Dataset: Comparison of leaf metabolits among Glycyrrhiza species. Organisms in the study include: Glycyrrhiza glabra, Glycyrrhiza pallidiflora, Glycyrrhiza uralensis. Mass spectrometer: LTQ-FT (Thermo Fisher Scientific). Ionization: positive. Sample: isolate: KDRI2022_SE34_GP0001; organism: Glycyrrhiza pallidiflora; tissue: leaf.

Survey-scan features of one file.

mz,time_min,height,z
230.869,42.69,2.3e4,-
307.822,42.69,2.3e4,3
567.405,42.69,2.1e4,-
230.870,42.69,2.1e4,-
945.424,42.72,6.5e4,1
380.032,42.72,5.4e4,1
462.227,42.72,2.9e4,-
309.998,42.76,4.9e4,-
307.831,42.76,3.9e4,3
249.206,42.80,4.0e4,1
501.741,42.80,2.6e4,-
271.183,42.80,2.2e4,-
271.188,42.84,8.5e4,1
235.181,42.96,9.6e4,-
271.189,42.96,3.0e4,-
810.875,42.96,3.0e4,-
540.947,42.96,2.5e4,-
311.995,42.96,2.1e4,-
380.032,43.00,5.4e4,-
374.196,43.02,6.0e4,1
357.161,43.02,3.3e4,1
379.142,43.02,3.2e4,1
713.332,43.02,2.7e4,-
735.315,43.02,2.7e4,1
379.148,43.02,2.6e4,-
357.167,43.02,2.5e4,1
339.159,43.05,5.9e4,1
965.445,43.05,2.7e4,1
810.400,43.07,3.4e4,-
380.032,43.10,5.2e4,1
377.042,43.10,3.3e4,-
755.198,43.12,3.3e4,1
877.494,43.12,2.8e4,-
928.356,43.12,2.5e4,1
872.538,43.12,2.4e4,1
942.372,43.12,2.0e4,1
469.354,43.12,1.9e4,1
893.471,43.16,5.9e4,1
893.438,43.19,6.9e4,1
915.473,43.19,6.7e4,1
910.517,43.19,2.9e4,1
285.076,43.26,9.7e4,1
315.050,43.26,6.6e4,1
371.109,43.28,9.5e4,1
285.070,43.28,2.9e4,1
407.185,43.30,6.2e4,1
441.191,43.30,2.5e4,-
372.179,43.30,2.1e4,-
763.425,43.33,2.3e4,1
377.136,43.37,1.0e5,1
372.181,43.37,7.2e4,1
308.001,43.37,5.6e4,-
377.126,43.37,2.2e4,1
731.283,43.37,2.0e4,-
380.032,43.40,5.0e4,-
377.042,43.40,3.3e4,-
337.136,43.40,2.2e4,1
311.995,43.42,1.9e4,-
235.181,43.45,8.3e4,-
412.219,43.45,4.5e4,-
529.277,43.47,6.9e4,1
489.285,43.47,3.9e4,1
377.041,43.47,3.0e4,-
433.199,43.49,7.1e4,1
411.205,43.49,7.1e4,1
1019.491,43.49,7.0e4,1
411.213,43.49,5.2e4,-
838.454,43.49,4.2e4,1
524.322,43.49,2.9e4,1
428.231,43.49,2.7e4,1
843.409,43.49,2.6e4,1
821.427,43.49,2.4e4,1
393.206,43.52,6.7e4,1
308.001,43.52,4.7e4,-
679.391,43.52,3.0e4,1
701.373,43.54,8.3e4,1
696.417,43.54,7.6e4,1
774.464,43.54,3.9e4,1
235.181,43.57,8.8e4,1
779.420,43.57,3.5e4,-
377.042,43.57,3.3e4,-
380.032,43.59,4.8e4,-
924.533,43.62,2.4e4,1
863.514,43.64,9.2e4,1
858.559,43.64,7.9e4,1
863.496,43.64,3.1e4,1
863.465,43.64,2.9e4,1
811.403,43.64,2.3e4,-
858.510,43.64,2.0e4,1
929.489,43.64,2.0e4,1
409.201,43.67,2.9e4,1
787.500,43.67,2.0e4,1
427.212,43.70,7.2e4,1
907.506,43.70,6.5e4,1
309.998,43.70,5.5e4,-
805.511,43.70,3.7e4,1
551.410,43.70,3.2e4,1
1035.486,43.70,2.0e4,1
635.416,43.72,3.8e4,1
921.484,43.72,2.5e4,1
